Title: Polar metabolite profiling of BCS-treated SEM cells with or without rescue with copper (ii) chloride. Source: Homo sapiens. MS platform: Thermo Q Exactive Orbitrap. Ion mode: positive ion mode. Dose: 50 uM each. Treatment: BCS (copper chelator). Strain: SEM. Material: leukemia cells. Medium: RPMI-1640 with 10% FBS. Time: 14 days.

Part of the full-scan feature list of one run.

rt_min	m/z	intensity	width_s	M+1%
9.43	361.171	1.6e5	12	-
9.43	369.052	1.5e5	18	-
9.43	199.071	1.4e5	16	-
9.43	147.091	1.4e5	40	-
9.43	146.045	1.3e5	22	-
9.43	356.071	1.3e5	27	-
9.46	101.060	4.6e5	15	-
9.46	100.076	2.7e5	15	-
9.46	257.077	1.7e5	22	-
9.46	238.091	1.3e5	24	-
9.46	372.317	7.2e4	18	-
9.48	361.182	6.5e5	12	19
9.48	666.129	5.4e5	13	25
9.48	245.077	4.2e5	22	-
9.48	559.020	1.8e5	10	-
9.48	252.997	1.2e5	70	-
9.48	358.071	1.1e5	15	-
9.48	377.048	9.7e4	13	-
9.48	185.056	7.8e4	7	-
9.48	204.086	7.6e4	13	-
9.51	146.165	2.8e5	46	-
9.51	202.180	2.8e5	753	-
9.51	371.040	2.5e5	25	-
9.51	210.097	1.7e5	7	-
9.51	360.149	1.6e5	28	-
9.51	180.087	1.6e5	9	-
9.51	323.144	1.6e5	12	-
9.51	688.107	1.5e5	4	-
9.51	227.148	1.2e5	13	-
9.51	204.044	1.2e5	19	-
9.51	175.071	1.1e5	7	-
9.51	217.082	1.1e5	22	-
9.53	130.044	7.2e5	7	-
9.53	537.041	6.9e5	15	18
9.53	226.038	6.4e5	10	-
9.53	267.097	5.8e5	9	-
9.53	227.114	5.5e5	10	-
9.53	250.051	3.1e5	13	-
9.53	120.044	2.6e5	9	-
9.53	339.063	1.9e5	9	-
9.53	495.074	1.7e5	7	-
9.53	145.097	1.1e5	9	-
9.53	209.153	1.1e5	76	-
9.53	124.039	1.0e5	24	-
9.53	270.116	1.0e5	24	-
9.53	208.169	7.5e4	13	-
9.53	96.044	7.1e4	16	-
9.53	111.117	7.0e4	16	-
9.56	192.024	8.4e5	10	-
9.56	317.082	6.4e5	10	23
9.56	295.112	5.6e5	7	-
9.56	234.077	5.4e5	25	-
9.56	89.055	3.0e5	10	-
9.56	79.043	3.0e5	12	-
9.56	152.032	2.3e5	7	-
9.56	186.016	2.2e5	7	-
9.56	480.112	2.0e5	7	-
9.56	307.113	1.5e5	13	-
9.56	172.116	1.3e5	27	-
9.56	75.031	9.9e4	10	-
9.56	158.165	9.8e4	13	-
9.56	143.107	9.3e4	49	-
9.56	234.097	9.0e4	18	-
9.58	153.071	4.7e5	9	-
9.58	131.047	4.1e5	10	-
9.58	88.039	3.3e5	15	-
9.58	333.060	3.2e5	10	-
9.58	107.065	3.0e5	9	-
9.58	147.189	2.9e5	7	-
9.58	148.939	2.7e5	9	-
9.58	260.027	2.7e5	7	-
9.58	232.093	2.3e5	10	-
9.58	359.147	2.2e5	10	-
9.58	393.289	1.9e5	99	-
9.58	112.087	1.5e5	19	-
9.58	490.176	1.5e5	9	-
9.58	107.053	1.5e5	10	-
9.58	245.113	1.3e5	10	-
9.58	219.174	1.3e5	31	-
9.58	129.333	1.2e5	9	-
9.58	130.773	9.7e4	7	-
9.61	198.053	4.2e5	9	-
9.61	85.028	3.5e5	10	-
9.61	244.165	2.9e5	28	-
9.61	254.019	2.2e5	7	-
9.61	150.076	2.0e5	12	-
9.61	174.204	1.8e5	166	-
9.61	227.102	1.7e5	9	-
9.61	120.056	1.5e5	10	-
9.61	213.094	1.5e5	9	-
9.61	166.071	1.4e5	22	-
9.61	142.123	1.3e5	16	-
9.61	116.143	1.0e5	16	-
9.61	213.123	1.0e5	22	-
9.63	284.032	2.9e5	15	-
9.63	178.024	1.7e5	6	-
9.63	170.118	1.3e5	79	-
9.63	71.072	1.3e5	12	-
9.63	183.101	1.2e5	16	-
9.63	371.096	1.0e5	6	-
